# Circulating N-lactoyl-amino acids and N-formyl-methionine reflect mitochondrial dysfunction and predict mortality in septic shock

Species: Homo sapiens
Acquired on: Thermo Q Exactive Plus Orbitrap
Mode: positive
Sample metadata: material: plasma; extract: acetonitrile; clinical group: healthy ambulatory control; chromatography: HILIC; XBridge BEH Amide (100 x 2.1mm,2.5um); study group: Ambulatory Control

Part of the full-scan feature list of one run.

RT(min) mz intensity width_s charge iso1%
9.42 87.046 3.8e4 17 - -
9.59 128.954 6.2e5 20 - -
9.68 156.077 1.0e6 12 - -
9.68 103.123 3.0e4 50 - -
9.72 128.954 6.8e5 10 - -
9.72 154.061 4.1e4 8 - -
9.81 87.046 3.3e4 5 - -
9.87 156.077 9.4e5 46 - -
9.87 114.066 2.2e5 22 - -
9.87 154.061 4.0e4 9 - -
9.96 114.066 2.3e5 10 - -
9.96 154.061 3.6e4 12 - -
9.96 87.046 3.1e4 8 - -
9.98 128.954 7.2e5 13 - -
10.11 87.046 3.0e4 17 - -
10.20 114.066 2.1e5 16 - -
10.20 370.999 3.6e4 188 - -
10.20 124.938 3.0e4 197 - -
10.22 128.954 7.7e5 17 - -
10.22 142.948 6.3e5 124 - -
10.26 142.939 3.3e4 190 - -
10.41 87.046 3.0e4 8 - -
10.44 114.066 2.1e5 14 - -
10.46 128.954 7.7e5 7 - -
10.48 87.046 3.1e4 13 - -
10.54 147.113 7.5e5 7 - -
10.54 164.930 3.1e5 244 - -
10.54 361.020 5.3e4 157 - -
10.54 234.918 3.9e4 120 - -
10.59 104.992 1.2e5 261 - -
10.59 242.908 7.0e4 192 - -
10.61 128.954 7.7e5 31 - -
10.61 156.077 7.0e5 88 - -
10.61 339.038 1.1e5 193 - -
10.70 168.946 5.5e4 210 - -
10.85 147.113 7.3e5 50 - -
10.94 164.921 3.3e4 148 - -
10.94 87.046 3.0e4 10 - -
11.05 142.948 6.4e5 41 - -
11.11 116.071 5.9e5 5 - -
11.20 116.071 6.0e5 146 - -
11.22 142.948 6.8e5 14 - -
11.22 128.954 6.5e5 23 - -
11.22 158.922 8.5e4 276 - -
11.24 278.881 3.0e4 145 - -
11.29 220.926 2.9e5 234 - -
11.29 340.884 5.6e4 165 - -
11.29 298.903 5.5e4 251 - -
11.29 154.061 4.4e4 297 - -
11.29 87.046 3.1e4 20 - -
11.37 114.066 1.9e5 10 - -
11.44 142.948 6.5e5 62 - -
11.48 236.899 5.7e4 175 - -
11.50 300.892 8.1e4 183 - -
11.50 240.991 3.5e4 157 - -
11.55 262.907 9.7e4 187 - -
11.59 87.046 3.5e4 9 - -
11.72 119.082 3.8e4 311 - -
11.72 87.046 3.1e4 7 - -
11.74 89.035 1.3e5 409 - -
11.81 87.046 3.1e4 24 - -
11.83 114.066 1.9e5 12 - -
12.09 114.066 1.8e5 12 - -
12.46 118.086 1.1e6 5 - -
12.51 142.948 4.8e5 62 - -
12.53 128.954 3.5e5 66 - -
12.53 114.066 1.9e5 16 - -
13.01 89.107 3.0e4 99 - -
13.03 132.075 5.7e4 139 - -
13.06 87.046 3.2e4 32 - -
13.06 114.073 3.0e4 108 - -
13.08 209.073 4.3e4 99 - -
13.28 186.107 4.6e4 135 - -
13.30 137.133 4.9e4 95 - -
13.30 85.029 4.6e4 104 - -
13.30 185.092 3.6e4 312 - -
13.32 114.066 1.8e5 28 - -
13.32 90.037 3.0e4 104 - -
13.34 150.086 3.2e4 236 - -
13.38 276.921 6.2e4 193 - -
13.38 81.070 4.2e4 105 - -
13.38 112.039 3.2e4 178 - -
13.38 79.021 3.2e4 139 - -
13.41 215.016 2.5e5 156 - -
13.41 198.944 2.2e5 114 - -
13.41 135.081 2.1e5 160 - -
13.41 106.069 7.2e4 181 - -
13.41 254.939 3.9e4 168 - -
13.41 368.002 3.9e4 250 - -
13.41 145.050 3.8e4 100 - -
13.41 230.990 3.5e4 114 - -
13.47 100.039 8.2e4 232 - -
13.47 127.039 2.9e4 100 - -
13.49 118.050 6.7e4 130 - -
13.49 210.061 4.3e4 89 - -
13.54 118.069 5.1e4 478 - -
13.63 180.087 1.1e5 204 - -
13.65 262.077 3.3e4 60 - -
13.67 99.044 3.7e4 132 - -
13.69 88.058 1.1e5 117 - -
